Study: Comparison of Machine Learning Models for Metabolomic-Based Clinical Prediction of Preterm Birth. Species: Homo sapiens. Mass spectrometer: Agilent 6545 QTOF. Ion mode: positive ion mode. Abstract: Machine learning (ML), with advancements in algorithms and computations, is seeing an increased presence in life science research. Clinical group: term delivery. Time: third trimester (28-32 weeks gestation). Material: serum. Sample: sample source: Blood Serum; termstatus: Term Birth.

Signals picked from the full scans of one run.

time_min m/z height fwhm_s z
4.48 936.537 8.4e2 18 -
4.49 407.223 4.5e3 3 1
4.49 254.174 1.2e3 4 -
4.49 185.128 5.3e3 3 1
4.49 240.180 5.0e3 3 1
4.49 848.487 3.7e3 22 1
4.49 241.104 3.1e3 6 -
4.49 267.120 2.3e3 7 1
4.49 927.528 1.3e3 13 1
4.49 494.274 1.2e3 12 2
4.49 505.271 1.2e3 11 -
4.49 483.788 1.1e3 8 2
4.49 126.091 8.7e2 5 -
4.50 344.193 2.6e3 4 -
4.50 331.171 1.1e3 5 -
4.50 120.080 2.3e3 4 -
4.50 511.287 2.3e3 17 -
4.51 175.074 3.2e3 3 -
4.51 194.115 1.6e3 4 -
4.51 553.309 1.4e3 20 1
4.51 254.135 1.2e3 3 -
4.51 562.312 9.7e2 12 2
4.51 541.815 1.6e3 12 1
4.51 731.408 1.3e3 13 -
4.51 890.502 1.3e3 23 1
4.51 774.449 1.1e3 15 -
4.52 985.570 4.1e3 15 -
4.52 191.997 1.0e3 4 -
4.52 193.995 1.0e3 4 -
4.52 319.162 8.5e2 4 -
4.53 207.098 1.7e3 9 -
4.53 561.811 1.6e3 12 1
4.53 197.115 1.6e3 5 -
4.53 568.791 1.3e3 5 2
4.53 694.380 1.0e3 11 -
4.53 172.097 9.4e2 4 -
4.53 567.329 2.6e3 11 -
4.54 857.487 1.2e3 10 1
4.54 491.320 9.9e2 18 -
4.54 495.239 3.1e3 3 1
4.54 530.824 2.4e3 10 2
4.54 552.806 1.9e3 12 1
4.54 166.086 9.1e2 5 -
4.54 623.355 8.6e2 27 -
4.54 568.815 8.2e2 6 -
4.55 565.281 2.5e3 3 1
4.55 549.808 1.0e3 11 -
4.55 568.537 8.9e2 4 -
4.55 986.572 2.3e3 15 -
4.55 123.044 8.4e2 4 -
4.56 170.117 2.6e3 3 -
4.56 959.555 2.1e3 23 1
4.56 142.122 1.2e3 3 -
4.56 560.804 1.2e3 11 -
4.56 269.099 4.2e3 3 1
4.56 248.125 3.1e3 3 -
4.56 538.821 1.2e3 13 -
4.56 253.140 1.1e3 7 -
4.56 163.549 9.3e2 3 -
4.56 188.128 8.5e2 4 -
4.57 386.204 7.0e3 4 1
4.57 617.345 1.8e3 11 1
4.57 129.091 9.0e2 5 -
4.58 294.691 3.0e3 4 2
4.58 224.127 2.0e3 3 -
4.58 313.664 1.9e3 4 2
4.58 213.073 1.7e3 4 -
4.58 608.841 1.3e3 11 -
4.58 180.101 1.0e3 4 -
4.58 616.342 1.0e3 20 2
4.58 218.175 4.6e3 3 1
4.58 421.202 9.2e2 3 -
4.59 358.208 2.9e3 4 1
4.59 586.357 2.1e3 13 2
4.59 617.846 1.2e3 9 -
4.59 597.850 9.1e2 14 -
4.59 257.135 3.5e3 3 -
4.59 196.096 1.1e3 4 -
4.59 777.448 1.1e3 22 -
4.59 283.162 1.0e3 3 -
4.60 520.330 2.0e3 3 -
4.60 605.342 1.1e3 14 -
4.60 199.131 8.7e2 4 -
4.61 402.234 4.1e3 4 1
4.61 347.166 3.7e3 7 1
4.61 255.120 3.9e3 5 1
4.61 138.062 1.1e3 5 -
4.62 227.089 1.3e3 4 -
4.62 83.530 8.9e2 4 -
4.62 128.107 6.5e3 4 1
4.62 117.549 6.1e3 4 -
4.62 209.078 5.7e3 5 1
4.62 150.089 5.0e3 4 -
4.62 239.070 4.3e3 4 -
4.62 174.091 4.0e3 3 2
4.62 58.065 3.4e3 3 -
4.62 104.044 2.9e3 4 -
4.62 211.143 2.1e3 4 -
4.62 143.060 9.3e2 4 -
4.62 251.146 8.5e2 2 -
4.63 842.476 9.7e2 16 1
4.63 265.104 8.5e2 28 -
4.63 118.050 8.4e2 4 -
4.64 239.088 3.1e3 4 -
4.64 144.549 1.8e3 6 -
4.64 311.079 1.1e3 6 -
4.64 124.036 1.1e3 5 -
4.64 527.315 1.1e3 24 -
4.64 139.075 1.0e3 5 -
4.65 221.078 3.4e3 4 -
4.65 475.323 2.8e3 3 1
4.65 451.249 2.1e3 4 1
4.65 469.277 2.2e3 6 1
4.65 203.044 1.9e3 3 -
4.65 192.101 1.4e3 4 -
4.65 660.876 8.3e2 14 -
4.66 641.891 1.5e3 12 -
4.66 652.883 1.0e3 12 -
4.66 805.451 8.3e2 17 -
4.66 671.876 9.1e2 19 2
4.67 195.099 5.3e3 5 -
4.67 663.874 1.5e3 14 2
4.67 199.028 1.2e3 3 -
4.67 120.531 9.4e2 3 -
4.67 272.184 8.2e2 3 -
4.67 183.062 5.2e3 3 -
4.67 609.308 2.2e3 3 1
4.67 622.355 1.5e3 22 -
4.67 307.099 1.2e3 4 -
4.67 931.547 1.2e3 13 1
4.68 205.044 1.8e3 3 -
4.68 539.266 1.7e3 3 1
4.68 400.219 1.3e3 4 -
4.68 369.198 1.1e3 11 -
4.68 673.381 1.0e3 16 -
4.68 233.114 1.0e3 3 -
4.69 207.099 5.7e3 4 1
4.69 719.408 2.5e3 20 2
4.69 350.224 2.5e3 13 2
4.69 642.392 1.3e3 12 -
4.70 283.151 6.2e3 5 1
4.70 699.441 2.9e3 13 1
4.70 163.549 4.8e3 4 2
4.70 257.135 2.8e3 4 -
4.70 728.413 2.0e3 9 -
4.70 261.157 1.7e3 3 -
4.70 283.007 1.6e3 3 -
4.70 291.080 1.5e3 4 -
4.70 672.878 1.4e3 14 -
4.70 285.005 1.4e3 3 -
4.70 733.423 1.0e3 25 -
4.70 531.802 8.3e2 12 2
4.71 267.120 5.2e3 3 1
4.71 471.195 3.9e3 4 1
4.71 397.159 3.2e3 7 -
4.71 211.057 1.4e3 4 -
4.71 471.736 1.1e3 3 2
4.71 285.064 9.2e2 3 -
4.71 265.980 9.1e2 3 -
4.71 143.036 2.7e3 4 -
4.71 774.942 1.5e3 11 -
4.71 697.927 1.0e3 11 -
4.71 189.057 9.1e2 4 -
4.71 679.885 8.5e2 12 2
4.71 752.959 8.4e2 11 -
4.72 335.135 4.4e3 3 1
4.72 143.117 2.4e3 4 -
4.72 103.054 2.3e3 3 -
4.72 727.410 1.2e3 12 2
4.72 750.424 1.0e3 22 2
4.72 565.353 9.1e2 10 -
4.72 399.156 8.7e2 7 -
4.72 364.221 8.2e2 3 -
4.72 564.355 1.3e3 4 -
4.72 728.914 1.3e3 10 2
4.72 268.151 1.0e3 3 -
4.73 452.736 2.1e3 5 2
4.73 775.445 1.8e3 12 2
4.73 587.337 1.1e3 12 2
4.73 753.455 8.7e2 14 -
4.74 219.098 2.4e3 3 -
4.74 283.114 1.1e3 7 -
4.74 783.946 1.8e3 10 2
4.74 697.424 1.4e3 16 -
4.74 320.463 1.1e3 3 -
4.74 782.944 9.8e2 13 -
4.75 830.476 1.9e3 16 -
4.75 216.099 1.8e3 3 -
4.75 921.429 1.8e3 3 -
4.75 789.464 1.7e3 17 -
4.75 461.218 1.6e3 3 2
4.75 301.161 1.1e3 9 -
4.75 734.422 1.1e3 20 -
4.75 677.398 6.0e3 10 1
4.75 597.765 2.2e3 3 2
4.75 608.756 1.7e3 3 2
4.75 642.870 9.1e2 10 -
4.75 427.740 8.3e2 12 -
4.76 383.129 3.1e3 4 -
4.76 238.143 1.3e3 3 -
4.76 411.495 1.1e3 3 3
4.76 830.978 1.3e3 11 2
4.76 253.140 1.2e3 8 -
4.76 791.457 1.0e3 12 -
4.76 323.093 9.6e2 3 -
4.76 726.414 9.6e2 16 -
4.77 525.739 3.0e3 3 2
4.77 405.758 2.4e3 11 2
4.77 592.345 2.1e3 11 1
4.77 363.477 1.5e3 3 3
4.77 783.444 1.1e3 12 -
4.77 810.505 1.1e3 12 -
4.77 536.729 9.8e2 3 2
4.77 845.490 8.8e2 21 -
4.77 839.983 1.4e3 11 2
4.77 416.749 1.3e3 11 2
4.77 218.115 1.1e3 4 -
4.77 544.712 9.3e2 3 2
4.77 838.978 8.7e2 12 -
4.78 126.091 2.7e3 3 -
4.78 251.174 2.2e3 3 -
4.78 121.087 1.3e3 4 -
4.78 495.275 1.2e3 5 -
4.78 554.249 1.2e3 3 2
4.78 338.161 9.2e2 3 -
4.78 424.732 8.5e2 11 2
4.78 808.489 8.2e2 14 -
4.79 414.234 2.2e3 20 1
4.79 653.334 1.6e3 3 -
4.79 432.245 9.2e2 15 -
4.79 131.001 9.0e2 4 -
4.79 255.120 4.1e3 4 1
4.79 391.192 2.8e3 6 -
4.80 838.479 1.1e3 16 -
4.80 583.292 1.0e3 4 -
4.80 666.270 1.7e3 3 2
4.80 941.544 1.4e3 14 -
4.80 655.279 1.4e3 4 2
4.80 685.101 1.0e3 4 -
4.80 449.837 9.9e2 2 3
4.80 894.013 9.0e2 15 -
4.81 864.408 6.5e3 3 1
4.81 306.205 2.4e3 3 1
4.81 839.481 1.8e3 12 -
4.81 345.150 1.6e3 4 -
4.81 211.142 1.3e3 4 -
4.81 127.074 1.1e3 5 -
4.81 161.057 1.0e3 3 -
4.81 576.349 9.1e2 13 3
4.81 432.707 2.2e3 3 2
4.81 197.078 1.4e3 4 -
4.81 451.680 1.2e3 4 2
4.81 949.548 1.0e3 16 -
4.81 749.445 8.7e2 23 -
4.82 251.124 6.4e3 9 1
4.82 165.088 3.6e3 4 -
4.82 886.010 1.3e3 11 2
4.82 942.547 1.1e3 14 -
4.82 301.456 9.9e2 3 3
4.82 580.345 2.2e3 5 1
4.82 215.125 1.7e3 5 -
4.82 895.014 1.7e3 10 2
4.82 676.669 1.7e3 4 3
4.82 950.549 1.6e3 12 -
4.83 475.324 6.5e3 3 1
4.83 318.164 3.9e3 3 2
4.83 638.382 1.0e3 20 -
4.83 453.342 8.6e2 3 -
4.83 249.109 6.8e3 4 1
4.83 788.466 3.2e3 15 -
4.83 95.086 1.4e3 4 -
4.83 698.409 1.1e3 17 2
4.83 894.513 9.3e2 16 -
4.83 608.381 9.0e2 4 -
4.84 455.261 1.7e3 3 1
4.84 224.125 1.7e3 3 -
4.84 172.133 1.6e3 8 -
4.84 655.734 1.2e3 9 -
4.84 754.440 1.0e3 12 2
4.84 151.075 1.0e3 3 -
4.84 837.483 8.2e2 17 -
4.85 594.344 2.2e3 17 -
4.85 958.575 2.1e3 18 -
4.85 123.080 1.8e3 4 -
4.85 483.274 1.7e3 14 2
4.85 191.067 1.4e3 4 -
4.85 273.130 4.0e3 4 1
4.85 201.111 1.9e3 4 -
4.85 157.085 1.3e3 5 -
4.85 247.054 1.3e3 4 -
4.85 951.049 1.2e3 11 -
4.85 583.350 1.2e3 16 -
4.85 137.060 9.2e2 4 -
4.86 297.179 2.6e3 3 -
4.86 461.292 2.5e3 13 2
4.86 472.283 1.6e3 12 2
4.86 942.045 1.2e3 10 1
4.86 517.328 1.2e3 14 -
4.86 753.940 8.8e2 13 1
4.86 97.065 8.3e2 8 -
4.86 195.149 8.2e2 3 -
4.86 945.565 3.2e3 16 -
4.86 271.114 1.9e3 7 -
4.86 692.414 9.6e2 21 -
4.86 902.523 9.0e2 17 -
4.87 209.114 2.2e3 11 -
4.87 347.159 9.6e2 3 -
4.87 271.060 1.9e3 3 -
4.87 212.125 1.3e3 8 -
4.88 352.164 6.2e3 3 1
4.88 225.109 5.6e3 6 1
4.88 957.573 4.3e3 18 -
4.88 317.156 2.6e3 10 -
4.88 997.580 1.2e3 14 2
4.88 209.078 8.9e2 8 -
4.88 372.224 3.1e3 3 1
4.88 697.360 8.7e2 4 -
4.89 315.136 2.0e3 4 -
4.89 538.808 1.8e3 16 2
4.89 360.174 1.3e3 3 -
4.90 181.084 5.9e3 7 -
4.90 140.107 1.9e3 3 -
4.90 703.413 1.9e3 11 1
4.90 254.138 1.5e3 6 -
4.90 543.313 1.1e3 19 -
4.90 809.474 1.0e3 14 2
4.90 162.089 9.7e2 3 -
4.90 227.088 8.6e2 14 -
4.90 997.078 8.6e2 11 1
4.90 899.533 2.0e3 12 1
4.90 516.826 2.0e3 14 1
4.90 844.491 8.4e2 25 -
4.91 627.894 1.2e3 15 -
4.91 483.290 2.6e3 2 1
4.91 182.189 1.3e3 3 -
4.91 182.087 1.2e3 9 -
4.92 268.151 3.1e3 4 1
4.92 527.817 1.3e3 16 2
4.92 750.451 8.4e2 17 -
4.92 628.393 9.5e2 16 -
4.92 486.189 9.2e2 3 2
4.93 217.154 5.5e3 3 1
4.93 340.177 4.3e3 3 2
4.93 657.366 3.5e3 3 1
4.93 199.094 2.8e3 3 -
4.93 920.540 9.5e2 14 1
4.93 329.185 8.7e2 3 -
4.93 705.413 2.2e3 16 1
4.93 345.187 1.1e3 8 -
4.94 383.195 2.7e3 3 1
4.94 572.360 1.8e3 15 2
4.94 594.844 1.3e3 16 -
4.95 650.382 1.7e3 19 2
4.95 435.219 1.6e3 6 -
4.95 178.086 1.2e3 4 -
4.95 638.884 9.6e2 14 2
4.96 109.064 1.1e3 5 -
4.96 191.067 5.7e3 4 1
4.96 279.181 2.3e3 3 -
4.96 140.095 1.6e3 3 -
4.96 694.416 8.8e2 20 -
4.97 649.877 1.9e3 15 1
4.97 566.330 1.2e3 4 1
4.97 183.101 1.2e3 4 -
4.97 465.265 5.0e3 5 1
4.97 636.371 1.4e3 18 -
4.97 263.124 1.3e3 4 -
4.97 382.187 1.2e3 3 2
4.97 683.425 1.1e3 16 2
4.97 169.086 9.9e2 4 -
4.97 191.115 9.8e2 3 -
4.98 742.302 1.1e3 3 1
4.98 196.094 9.3e2 5 -
4.99 705.912 1.5e3 15 -
4.99 179.064 2.7e3 4 -
5.00 760.945 2.0e3 13 2
5.00 817.483 1.3e3 15 -
5.01 207.098 3.7e3 5 1
5.01 231.122 2.6e3 3 -
5.01 872.013 1.6e3 13 -
5.01 814.481 1.2e3 14 -
5.01 175.073 1.4e3 4 -
5.02 816.481 2.5e3 14 2
5.02 691.413 1.3e3 20 -
5.02 164.557 1.1e3 4 -
5.02 213.110 8.4e2 12 -
5.02 362.189 4.3e3 3 2
5.02 701.392 2.1e3 3 -
5.02 372.224 1.7e3 3 1
5.02 272.117 9.1e2 4 -
5.03 747.439 9.5e2 23 -
5.03 702.404 8.9e2 12 -
5.04 111.080 2.4e3 4 -
5.04 153.090 1.4e3 9 -
5.04 279.119 1.3e3 6 -
5.04 210.110 1.0e3 4 -
5.04 361.182 2.8e3 8 -
5.04 181.083 1.7e3 4 -
5.04 928.550 1.2e3 14 -
5.04 873.015 1.1e3 13 -
